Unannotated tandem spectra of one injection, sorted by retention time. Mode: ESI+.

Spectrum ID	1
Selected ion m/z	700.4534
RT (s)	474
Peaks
103.0442 (2) / 117.0957 (6) / 157.1093 (2) / 175.1362 (5) / 233.1792 (2) / 333.1530 (2) / 391.2007 (2) / 449.2411 (1) / 623.3628 (2) / 700.4510 (100)

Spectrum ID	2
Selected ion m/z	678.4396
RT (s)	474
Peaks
99.0836 (2) / 108.0910 (2) / 117.0951 (5) / 131.0742 (3) / 175.1370 (5) / 233.1829 (2) / 579.3468 (2) / 642.4242 (2) / 642.9245 (2) / 678.4383 (100)

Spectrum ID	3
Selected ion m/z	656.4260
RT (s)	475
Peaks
115.0780 (1) / 117.0961 (4) / 131.0748 (2) / 175.1370 (4) / 361.1836 (1) / 389.2555 (2) / 620.4162 (3) / 620.9203 (2) / 627.4238 (2) / 656.4254 (100)

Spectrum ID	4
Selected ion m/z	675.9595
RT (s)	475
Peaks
117.0952 (100) / 131.0740 (34) / 157.1273 (27) / 175.1374 (88) / 233.1780 (46) / 347.1702 (38) / 389.2573 (38) / 463.2512 (30) / 672.4528 (59) / 674.4019 (29)

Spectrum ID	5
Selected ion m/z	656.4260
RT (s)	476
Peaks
103.0430 (2) / 117.0946 (4) / 175.1366 (2) / 233.1782 (1) / 419.2294 (2) / 593.3541 (2) / 627.4183 (1) / 627.9257 (2) / 651.3941 (2) / 656.4243 (100)

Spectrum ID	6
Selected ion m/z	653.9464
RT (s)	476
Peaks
103.0425 (28) / 117.0956 (100) / 175.1372 (83) / 233.1783 (41) / 361.1858 (34) / 419.2258 (38) / 477.2627 (31) / 535.3115 (35) / 627.9257 (32) / 651.4001 (53)

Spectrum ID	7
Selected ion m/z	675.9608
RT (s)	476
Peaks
103.0439 (39) / 117.0962 (78) / 175.1354 (53) / 405.2126 (53) / 521.2908 (35) / 579.3333 (38) / 637.3853 (41) / 649.4358 (49) / 672.4553 (100) / 672.9647 (55)

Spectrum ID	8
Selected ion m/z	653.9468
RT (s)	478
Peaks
103.0439 (50) / 117.0956 (100) / 175.1376 (85) / 233.1775 (37) / 419.2244 (42) / 477.2694 (40) / 593.3511 (44) / 627.4176 (37) / 627.9252 (48) / 650.4343 (65)

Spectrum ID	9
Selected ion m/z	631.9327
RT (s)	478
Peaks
99.0839 (42) / 103.0433 (51) / 117.0956 (91) / 175.1365 (70) / 337.2365 (44) / 491.2835 (46) / 549.3338 (45) / 605.4072 (100) / 607.3694 (49) / 628.4110 (41)

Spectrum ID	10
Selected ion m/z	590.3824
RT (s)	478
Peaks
117.0948 (3) / 131.0736 (8) / 447.2910 (3) / 461.2780 (3) / 505.3364 (2) / 554.3705 (39) / 554.8749 (22) / 555.3743 (11) / 555.8785 (3) / 590.3842 (100)

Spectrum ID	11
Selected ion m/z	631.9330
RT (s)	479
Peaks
103.0430 (51) / 117.0955 (100) / 175.1362 (71) / 233.1770 (51) / 433.2426 (73) / 491.2893 (65) / 605.4051 (82) / 605.9047 (57) / 607.3729 (50) / 628.4169 (51)

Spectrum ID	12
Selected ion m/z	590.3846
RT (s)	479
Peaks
117.0944 (5) / 131.0744 (11) / 175.1365 (4) / 186.1281 (3) / 505.3372 (2) / 554.3754 (43) / 554.8748 (23) / 555.3721 (9) / 555.8785 (3) / 590.3841 (100)

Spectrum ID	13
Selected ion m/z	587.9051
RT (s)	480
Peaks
117.0956 (14) / 131.0752 (29) / 175.1373 (9) / 389.2575 (10) / 447.2913 (10) / 554.3708 (100) / 554.8764 (64) / 555.3879 (9) / 584.3848 (19) / 584.8851 (12)

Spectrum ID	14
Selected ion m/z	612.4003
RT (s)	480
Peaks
87.0495 (3) / 117.0946 (8) / 131.0726 (4) / 175.1371 (3) / 447.2623 (3) / 552.0302 (3) / 576.3817 (5) / 583.4019 (5) / 583.8979 (3) / 612.3973 (100)

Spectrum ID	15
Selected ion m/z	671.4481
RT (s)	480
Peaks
117.0960 (10) / 131.0754 (12) / 175.1378 (5) / 634.4122 (17) / 634.9081 (12) / 635.4150 (3) / 667.9261 (7) / 668.4144 (10) / 668.9156 (3) / 671.4463 (100)

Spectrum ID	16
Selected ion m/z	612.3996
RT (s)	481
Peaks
87.0488 (2) / 117.0590 (2) / 117.0942 (5) / 157.1286 (2) / 175.1372 (3) / 447.2619 (3) / 576.3895 (2) / 583.3966 (5) / 583.8962 (3) / 612.3990 (100)

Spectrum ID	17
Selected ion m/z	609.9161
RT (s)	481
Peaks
117.0944 (100) / 157.1277 (53) / 175.1372 (75) / 389.2213 (62) / 447.2877 (57) / 576.3823 (65) / 583.3916 (91) / 583.8950 (55) / 606.7219 (57) / 607.0605 (64)

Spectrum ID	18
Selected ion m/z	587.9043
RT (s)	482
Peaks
117.0927 (13) / 131.0743 (25) / 175.1371 (9) / 313.2025 (11) / 371.2377 (16) / 554.3745 (100) / 554.8762 (76) / 555.3730 (16) / 563.3685 (10) / 584.3812 (13)

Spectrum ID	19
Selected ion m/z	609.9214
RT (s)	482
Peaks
87.0487 (35) / 117.0959 (70) / 157.1273 (34) / 175.1376 (38) / 389.2184 (43) / 389.2510 (39) / 583.3977 (100) / 583.8951 (50) / 607.0607 (48) / 607.3947 (33)

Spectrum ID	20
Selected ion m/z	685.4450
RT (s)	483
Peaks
117.0938 (6) / 131.0748 (21) / 175.1382 (11) / 345.1904 (4) / 649.4371 (15) / 649.9333 (9) / 650.4363 (6) / 682.4258 (6) / 683.4561 (5) / 685.4481 (100)

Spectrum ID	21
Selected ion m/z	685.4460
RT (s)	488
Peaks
103.0424 (2) / 117.0958 (5) / 157.1095 (2) / 175.1361 (3) / 233.1780 (3) / 331.2120 (2) / 419.2274 (2) / 593.3535 (3) / 651.3928 (2) / 685.4458 (100)

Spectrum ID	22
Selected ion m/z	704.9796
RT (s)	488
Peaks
99.0850 (41) / 103.0432 (40) / 117.0948 (100) / 175.1369 (89) / 233.1795 (90) / 405.2112 (45) / 447.2960 (57) / 637.3758 (38) / 695.4238 (38) / 701.4706 (85)

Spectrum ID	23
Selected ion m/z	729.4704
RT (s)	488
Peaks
99.0854 (3) / 117.0946 (8) / 133.0888 (2) / 158.0770 (2) / 175.1370 (7) / 233.1790 (4) / 389.2563 (3) / 623.3597 (4) / 681.4067 (3) / 729.4713 (100)

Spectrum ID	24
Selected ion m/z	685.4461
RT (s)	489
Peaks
117.0947 (4) / 157.1068 (2) / 175.1372 (3) / 233.1772 (2) / 361.1841 (2) / 389.2542 (2) / 477.2710 (2) / 593.3500 (2) / 651.3950 (2) / 685.4451 (100)

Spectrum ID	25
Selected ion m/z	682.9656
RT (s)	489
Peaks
117.0953 (100) / 157.1259 (28) / 175.1362 (70) / 233.1774 (38) / 361.1852 (38) / 389.2515 (29) / 419.2275 (42) / 593.3535 (28) / 651.3955 (35) / 679.4465 (50)

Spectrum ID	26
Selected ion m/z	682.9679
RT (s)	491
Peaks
117.0957 (83) / 175.1369 (68) / 233.1771 (56) / 313.2008 (49) / 389.2558 (45) / 419.2248 (39) / 477.2640 (31) / 651.3963 (38) / 679.4586 (100) / 679.9567 (60)

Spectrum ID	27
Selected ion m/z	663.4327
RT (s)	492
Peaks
103.0432 (3) / 117.0947 (6) / 175.1364 (3) / 375.2027 (2) / 389.2563 (2) / 433.2429 (3) / 607.3687 (3) / 634.4266 (2) / 661.4551 (2) / 663.4323 (100)

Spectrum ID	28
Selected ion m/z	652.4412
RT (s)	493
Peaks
103.0432 (44) / 115.0788 (45) / 117.0951 (77) / 175.1358 (44) / 491.2853 (61) / 607.3658 (58) / 648.9058 (100) / 649.4197 (81) / 649.9263 (42) / 650.4221 (43)

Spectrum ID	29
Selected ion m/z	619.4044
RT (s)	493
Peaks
131.0744 (12) / 279.2387 (9) / 307.2274 (11) / 337.2380 (57) / 338.2414 (8) / 583.3989 (33) / 583.8959 (26) / 584.3959 (12) / 616.3964 (5) / 619.4034 (100)

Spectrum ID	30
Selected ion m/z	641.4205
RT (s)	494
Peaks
99.0858 (2) / 117.0958 (5) / 175.1355 (4) / 389.2181 (2) / 389.2539 (2) / 447.2600 (2) / 563.3467 (2) / 612.4209 (5) / 612.9210 (3) / 641.4193 (100)

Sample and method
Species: Mus musculus
MS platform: impact
Sample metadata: treatment: uninfected control; infection phase: post; health: healthy; latitude and longitude as deposited: 32.84 N, 117.26 W; material: feces; time: day 24 post-infection; extract: 50% methanol; method: LC-MS C18 positive ESI, maXis Impact
Accession: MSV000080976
